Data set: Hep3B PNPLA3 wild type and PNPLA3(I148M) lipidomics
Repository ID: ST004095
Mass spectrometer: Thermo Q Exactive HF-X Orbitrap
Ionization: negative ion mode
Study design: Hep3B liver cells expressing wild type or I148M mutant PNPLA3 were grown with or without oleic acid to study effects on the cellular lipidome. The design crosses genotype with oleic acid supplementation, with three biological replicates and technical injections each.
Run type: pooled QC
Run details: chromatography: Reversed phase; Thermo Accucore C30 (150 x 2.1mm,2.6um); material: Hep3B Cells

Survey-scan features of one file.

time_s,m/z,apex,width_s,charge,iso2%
54,248.9020,1.2e5,9,-,-
54,220.8770,5.6e4,14,-,-
55,259.0974,1.9e5,7,1,-
55,251.0958,1.6e5,7,1,-
55,365.1392,9.4e4,7,1,-
55,214.1442,8.6e4,8,-,-
55,307.0571,6.7e4,6,-,-
55,289.1081,5.8e4,13,1,-
56,211.0759,9.4e4,6,-,-
56,222.8777,9.2e4,10,-,-
56,238.0718,8.5e4,6,-,-
56,457.1654,7.3e4,5,-,-
56,257.0817,6.1e4,8,-,-
56,226.0353,5.0e4,6,-,-
56,395.1498,4.7e4,8,-,-
56,224.8798,4.3e4,14,-,-
57,351.1237,1.9e5,6,1,-
57,335.1287,1.4e5,8,1,-
57,229.0865,8.5e4,10,1,19
57,441.1710,8.3e4,9,1,-
57,543.0730,7.3e4,6,-,-
57,228.1601,7.2e4,6,-,-
57,293.0043,6.3e4,10,-,-
57,471.1809,6.2e4,5,1,-
57,267.1237,5.4e4,5,-,-
57,296.1139,4.7e4,5,-,-
58,271.0611,2.9e5,7,1,-
58,419.1110,2.6e5,11,1,-
58,623.2437,2.6e5,7,1,10
58,333.1130,1.6e5,11,1,-
58,211.0970,1.5e5,8,1,-
58,341.0986,1.5e5,9,1,-
58,729.2858,1.4e5,6,1,-
58,435.1724,7.4e4,7,-,-
58,269.1393,6.1e4,10,-,-
58,322.1655,5.6e4,5,-,-
58,252.1365,5.4e4,7,-,-
58,239.0921,4.9e4,9,-,-
58,643.0953,4.7e4,10,-,-
58,255.1235,4.6e4,10,-,-
58,221.8783,4.2e4,11,-,-
58,257.1392,4.2e4,12,-,-
58,215.1284,4.1e4,11,-,-
59,318.1343,3.4e5,5,1,-
59,525.1527,2.0e5,11,1,-
59,439.1564,1.0e5,10,1,-
59,835.3273,7.4e4,7,1,-
59,334.1446,4.2e4,9,-,-
60,206.1545,2.0e5,9,1,-
60,631.1946,7.4e4,13,1,-
60,325.1658,5.9e4,10,-,-
60,473.1811,5.6e4,8,-,-
60,679.1353,4.3e4,13,-,-
61,285.0767,3.1e5,8,1,-
61,227.1284,7.3e4,9,-,-
61,251.1649,6.6e4,9,-,-
61,922.4805,5.1e4,11,-,-
61,229.1441,4.9e4,12,-,-
61,221.0815,4.1e4,10,-,-
62,295.1549,1.4e5,8,1,-
62,297.1705,1.0e5,9,1,-
62,491.1920,7.9e4,11,1,-
63,213.0552,5.3e4,14,-,-
64,505.0486,7.7e4,7,1,-
64,281.1758,5.1e4,9,-,-
64,329.2331,5.1e4,12,-,-
64,433.1401,3.6e5,7,1,-
64,226.9780,3.2e5,22,-,-
64,253.1443,1.3e5,8,-,-
64,241.1442,7.2e4,12,-,-
65,255.0660,3.3e5,8,1,-
65,209.1542,8.7e4,9,1,-
65,258.0769,5.5e4,8,-,-
65,212.8813,5.5e4,14,-,-
66,325.1039,2.9e5,9,1,-
66,423.1634,1.6e5,9,1,-
66,307.1549,1.3e5,10,-,-
66,237.0876,6.6e4,9,-,-
67,271.0158,9.2e4,14,-,-
67,210.8835,9.2e4,11,-,-
67,207.1385,8.9e4,9,-,-
67,401.1792,6.6e4,6,-,-
67,223.1335,6.4e4,14,-,-
67,579.0670,4.1e4,12,-,-
68,236.1050,9.7e4,8,-,-
68,311.1857,6.0e4,10,-,-
68,327.0872,5.3e4,9,-,-
68,365.1065,4.5e4,5,-,-
69,407.1684,7.8e4,8,1,-
69,221.1543,7.6e4,8,-,-
69,239.0669,6.6e4,6,-,-
69,235.1700,4.6e4,10,-,-
70,269.0819,6.1e4,7,-,-
70,211.1334,5.2e4,9,-,-
71,239.1285,3.5e5,9,1,-
71,236.1414,2.1e5,7,1,-
71,322.1657,6.2e4,13,-,-
72,356.0751,1.3e5,7,1,-
73,387.1559,6.2e4,8,-,-
73,284.1033,5.4e4,11,-,-
73,210.0767,4.9e4,9,-,-
74,387.2863,1.6e5,8,1,-
74,291.1602,7.3e4,12,1,-
75,308.0750,1.4e5,7,1,-
79,278.1398,4.1e4,10,-,-
79,266.1513,1.7e5,6,1,-
79,267.1437,5.3e4,7,-,-
79,208.0974,4.8e4,8,-,-
80,433.1403,2.5e5,6,1,-
80,388.1554,1.6e5,12,1,-
80,293.1395,8.4e4,11,1,-
80,502.1484,7.6e4,12,-,-
80,295.1297,7.2e4,12,1,-
81,353.2003,2.1e5,7,1,-
81,465.2855,1.0e5,10,1,-
84,397.2263,1.1e5,9,1,-
84,280.1554,6.7e4,11,1,-
85,441.2525,5.1e4,10,1,-
91,233.1543,1.1e5,10,1,-
91,326.1875,9.4e4,15,-,-
92,308.1867,4.1e4,11,1,-
95,498.2626,9.6e4,6,1,-
95,619.2891,5.7e4,5,1,-
95,313.1644,5.2e4,8,1,-
95,481.2571,4.6e4,7,1,-
96,315.2538,6.5e4,17,1,-
96,346.1448,4.2e4,10,-,-
98,353.2003,3.3e5,7,1,3
98,249.1493,2.1e5,13,1,-
98,415.3177,4.8e4,8,1,-
99,387.1561,8.7e4,16,-,-
99,221.1543,6.8e4,9,1,-
102,397.2263,1.6e5,7,1,-
103,433.1806,5.5e4,14,1,-
104,512.2992,2.1e5,9,1,5
105,441.2525,9.7e4,6,1,-
106,391.2853,1.2e5,13,1,-
106,424.2468,5.6e4,6,1,-
106,437.2905,4.3e4,7,1,-
107,612.3305,6.6e4,10,1,-
107,485.2788,5.0e4,6,1,-
109,340.2030,4.4e4,19,-,-
110,524.2779,2.8e5,8,1,-
111,250.1446,3.2e5,10,1,-
113,588.3305,1.3e5,12,1,7
113,478.2939,4.5e4,10,1,-
114,450.2624,1.4e5,9,1,-
114,564.3305,9.8e4,17,1,-
117,552.2730,8.3e4,7,1,-
117,471.2670,4.4e4,6,1,-
118,476.2780,7.1e4,7,1,-
119,387.1561,1.6e5,8,1,-
124,528.2730,7.8e4,7,1,-
125,483.2727,1.2e5,7,1,-
126,264.1605,1.9e5,18,-,-
126,526.3148,1.4e5,9,1,-
128,438.2625,4.7e4,6,1,-
129,337.2054,1.6e5,7,1,-
129,378.1533,4.8e4,17,1,-
131,597.3044,4.3e4,6,1,-
133,339.1997,1.7e5,21,-,-
135,552.3306,5.8e4,11,1,-
140,590.3463,4.5e4,18,-,-
142,381.2315,1.1e5,7,1,-
146,699.3810,5.3e4,7,1,-
147,495.1883,1.4e5,6,1,17
148,473.2823,2.7e5,7,1,-
149,425.2578,6.1e4,7,-,-
153,347.1975,6.4e4,5,-,-
153,670.2885,5.1e4,8,-,-
154,233.9302,4.4e4,23,-,-
154,608.3177,2.7e5,9,1,-
154,384.9352,1.0e5,30,-,-
154,255.2328,9.0e4,12,-,-
154,540.0972,5.3e4,9,-,-
154,264.9342,5.2e4,10,-,-
154,302.8299,5.1e4,12,-,-
154,540.5567,3.9e4,9,-,-
154,262.0747,3.8e4,11,-,-
155,212.9787,3.4e5,24,-,-
155,329.0324,1.0e5,42,-,-
155,676.3053,8.7e4,11,-,-
155,401.0824,6.3e4,23,-,-
155,1035.6632,4.9e4,7,-,-
155,344.9789,4.3e4,27,-,-
155,738.2761,4.3e4,7,-,-
156,348.9538,5.3e4,22,-,-
157,520.2652,1.3e5,5,-,-
157,321.2101,1.1e5,7,-,-
157,243.1598,3.9e4,19,-,-
158,441.2467,8.8e4,16,-,-
159,271.0158,1.8e5,29,-,-
159,515.2622,1.1e5,12,-,-
159,359.0706,3.9e4,22,-,-
160,447.2752,5.5e4,13,-,-
162,232.9862,1.8e5,27,-,-
162,373.2593,5.1e4,12,-,-
163,512.3623,7.6e4,9,-,-
163,709.3649,6.3e4,11,-,-
163,777.3518,5.7e4,6,-,-
